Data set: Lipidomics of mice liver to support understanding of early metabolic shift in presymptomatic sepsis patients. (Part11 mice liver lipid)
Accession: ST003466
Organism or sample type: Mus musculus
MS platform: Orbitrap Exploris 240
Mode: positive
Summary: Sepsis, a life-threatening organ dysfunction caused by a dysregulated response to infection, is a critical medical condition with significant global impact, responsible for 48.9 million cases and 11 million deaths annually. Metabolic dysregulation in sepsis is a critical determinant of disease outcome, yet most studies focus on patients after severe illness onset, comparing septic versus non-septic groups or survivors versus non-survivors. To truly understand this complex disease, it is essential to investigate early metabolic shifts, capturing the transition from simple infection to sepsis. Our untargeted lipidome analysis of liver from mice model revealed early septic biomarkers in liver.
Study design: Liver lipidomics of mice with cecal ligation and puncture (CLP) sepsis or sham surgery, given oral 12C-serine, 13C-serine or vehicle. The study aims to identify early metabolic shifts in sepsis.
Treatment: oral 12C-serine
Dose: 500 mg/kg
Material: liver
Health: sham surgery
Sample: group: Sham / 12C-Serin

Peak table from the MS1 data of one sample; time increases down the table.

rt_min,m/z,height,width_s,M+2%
9.59,576.475,1.5e6,7,-
9.59,807.572,8.3e5,7,-
9.59,528.411,2.9e5,7,-
9.59,736.538,2.5e5,4,-
9.59,350.893,1.7e5,6,-
9.62,611.608,1.7e6,8,-
9.62,1098.010,7.0e5,4,-
9.62,804.567,5.1e5,8,-
9.62,658.539,3.3e5,5,-
9.63,769.555,7.5e5,10,-
9.64,1370.096,1.3e6,8,40
9.64,1236.362,7.3e5,9,-
9.64,968.557,3.3e5,5,-
9.64,482.405,3.2e5,7,-
9.65,900.571,1.5e6,14,-
9.65,797.085,4.6e5,5,-
9.65,732.549,3.6e5,10,-
9.66,768.554,1.6e6,10,-
9.66,1276.363,7.3e5,9,-
9.67,424.778,1.5e6,5,-
9.67,1260.372,1.0e6,11,-
9.68,1261.878,9.7e5,10,-
9.68,489.757,6.6e5,5,-
9.68,632.524,6.4e5,10,-
9.68,868.656,6.3e5,10,-
9.68,227.448,5.2e5,6,-
9.68,824.612,4.6e5,7,-
9.68,834.086,4.0e5,7,-
9.69,202.653,1.6e6,9,-
9.69,202.647,8.5e5,8,-
9.69,883.688,8.5e5,11,-
9.69,821.549,8.1e5,9,-
9.69,1237.372,7.8e5,9,-
9.69,962.537,7.2e5,16,-
9.69,770.605,5.7e5,11,-
9.69,794.600,3.9e5,7,-
9.70,1226.379,1.3e6,10,-
9.70,901.575,8.7e5,14,-
9.70,1275.866,8.7e5,5,-
9.70,1225.352,8.6e5,7,-
9.70,865.640,8.6e5,6,-
9.70,202.904,7.4e5,9,-
9.70,863.566,6.5e5,10,-
9.70,892.543,6.2e5,16,-
9.70,202.898,5.2e5,8,-
9.70,202.775,4.4e5,8,-
9.70,202.072,4.1e5,8,-
9.71,1261.379,1.5e6,10,-
9.71,1234.378,1.1e6,5,-
9.71,820.550,9.2e5,8,-
9.71,830.502,8.1e5,10,-
9.72,824.555,1.1e6,13,-
9.72,1268.866,5.6e5,4,-
9.72,227.452,4.0e5,4,-
9.74,1229.354,7.9e5,3,-
9.74,1238.882,5.6e5,5,-
9.75,224.128,1.1e6,322,-
9.75,790.612,5.5e5,10,-
9.75,526.432,3.5e5,5,-
9.75,1248.882,3.1e5,5,-
9.77,860.607,4.7e5,6,-
9.77,878.582,3.4e5,5,-
9.77,228.105,2.3e5,15,-
9.78,966.560,1.1e6,15,-
9.78,874.571,7.5e5,7,-
9.78,890.538,7.5e5,13,-
9.78,918.560,3.8e5,5,-
9.78,778.578,2.5e5,5,-
9.79,994.559,7.0e5,14,-
9.79,950.246,5.0e5,8,-
9.79,825.558,3.7e5,7,-
9.79,890.280,2.8e5,6,-
9.80,915.118,3.5e5,7,-
9.80,898.491,3.0e5,5,-
9.81,371.241,5.1e5,15,-
9.81,876.570,3.1e5,5,-
9.81,786.525,2.5e5,6,-
9.81,371.101,1.7e5,13,-
9.81,756.550,1.6e5,5,-
9.82,489.757,2.6e5,5,-
9.82,920.564,2.6e5,7,-
9.82,891.283,2.5e5,4,-
9.82,968.560,2.4e5,4,-
9.82,840.626,2.2e5,7,-
9.83,922.217,1.3e6,7,-
9.83,923.219,1.2e6,8,48
9.83,936.231,4.5e5,7,83
9.83,877.159,2.3e5,3,-
9.83,274.274,2.1e5,14,-
9.83,245.100,2.0e5,12,-
9.83,214.090,1.6e5,13,-
9.83,704.518,1.5e5,3,-
9.84,951.251,4.7e5,7,-
9.84,604.441,3.6e5,10,-
9.84,917.117,2.6e5,6,-
9.84,222.112,2.0e5,17,-
9.84,452.395,1.6e5,12,-
9.87,582.509,7.5e5,11,-
9.87,610.540,3.9e5,8,-
9.87,1045.204,2.6e5,9,56
9.87,1044.201,2.3e5,10,-
9.88,603.439,9.2e5,9,-
9.88,624.557,2.0e5,7,-
9.89,587.465,1.1e6,9,-
9.91,282.905,2.8e5,13,-
9.91,350.893,2.3e5,11,-
9.91,283.175,1.5e5,14,-
9.92,288.922,2.7e5,11,-
9.97,236.168,1.8e5,13,-
9.98,863.636,2.1e5,8,-
9.99,848.615,8.8e5,15,-
9.99,722.529,4.4e5,12,-
9.99,908.553,1.6e5,3,-
10.00,750.543,2.8e5,7,-
10.01,849.562,2.3e5,3,-
10.02,878.580,3.0e5,3,-
10.03,939.542,7.3e5,13,-
10.03,770.560,5.0e5,11,-
10.03,862.633,4.3e5,14,-
10.03,570.457,2.2e5,15,-
10.04,748.587,1.3e6,9,-
10.04,970.558,1.1e6,14,-
10.04,848.558,5.9e5,14,-
10.04,860.523,5.4e5,5,-
10.06,877.573,1.4e6,13,-
10.06,942.559,1.3e6,14,-
10.06,1200.378,8.7e5,8,-
10.06,844.653,6.1e5,16,-
10.06,907.556,6.0e5,13,-
10.06,945.574,5.1e5,14,-
10.06,922.516,4.0e5,5,-
10.07,818.609,1.6e6,10,-
10.07,787.480,1.4e6,10,-
10.07,893.559,7.7e5,15,-
10.07,892.545,7.5e5,13,-
10.07,788.532,7.3e5,10,-
10.07,1214.381,6.6e5,5,-
10.07,794.606,6.4e5,9,-
10.07,868.545,6.2e5,13,-
10.07,874.572,6.1e5,11,-
10.07,854.576,5.5e5,13,-
10.07,928.529,4.9e5,16,-
10.07,1020.538,4.7e5,14,-
10.07,849.620,4.3e5,15,-
10.07,227.452,3.1e5,7,-
10.08,871.559,1.6e6,13,-
10.08,1232.365,9.0e5,11,-
10.08,855.574,5.6e5,10,-
10.08,1262.847,5.6e5,7,-
10.08,1227.854,4.6e5,8,-
10.08,808.088,4.0e5,5,-
10.09,1264.354,7.0e5,7,-
10.09,1266.354,6.8e5,11,-
10.09,1248.370,5.4e5,9,-
10.09,227.448,4.8e5,12,-
10.09,1000.514,4.7e5,13,-
10.09,835.556,4.4e5,9,-
10.10,1198.375,1.5e6,7,-
10.10,1226.380,1.3e6,7,-
10.10,859.692,1.0e6,7,-
10.10,807.077,8.2e5,8,-
10.10,1214.885,6.0e5,5,-
10.10,816.569,5.5e5,11,-
10.10,834.553,4.1e5,9,-
10.11,1201.380,1.6e6,8,-
10.11,839.569,1.5e6,9,-
10.11,1233.365,1.1e6,7,-
10.11,1240.361,8.6e5,9,-
10.11,810.086,8.5e5,10,-
10.11,842.082,7.3e5,11,-
10.11,872.559,6.0e5,14,-
10.11,845.654,4.5e5,9,-
10.11,1258.856,4.5e5,9,-
10.11,304.300,4.2e5,7,-
10.12,1232.870,1.6e6,8,-
10.12,412.778,1.5e6,13,-
10.12,938.539,1.4e6,15,-
10.12,906.549,1.0e6,10,-
10.12,866.544,9.4e5,15,-
10.12,873.562,7.4e5,7,-
10.12,971.560,6.7e5,13,-
10.12,821.583,5.5e5,8,-
10.13,984.234,1.4e6,10,81
10.13,1239.870,1.2e6,7,-
10.13,860.523,5.0e5,7,-
10.14,943.564,6.9e5,14,-
10.14,922.515,4.7e5,6,-
10.15,203.081,9.0e5,10,-
10.15,850.572,6.2e5,8,-
10.15,841.580,5.8e5,13,-
10.15,202.072,3.4e5,6,-
10.16,720.546,7.1e5,14,-
10.16,848.059,4.4e5,6,-
10.18,1006.527,4.1e5,6,-
10.18,1013.561,3.2e5,4,-
10.19,871.053,3.5e5,3,-
10.19,227.451,2.0e5,5,-
10.20,477.756,4.3e5,6,-
10.20,1012.268,3.1e5,4,-
10.20,862.633,3.0e5,7,-
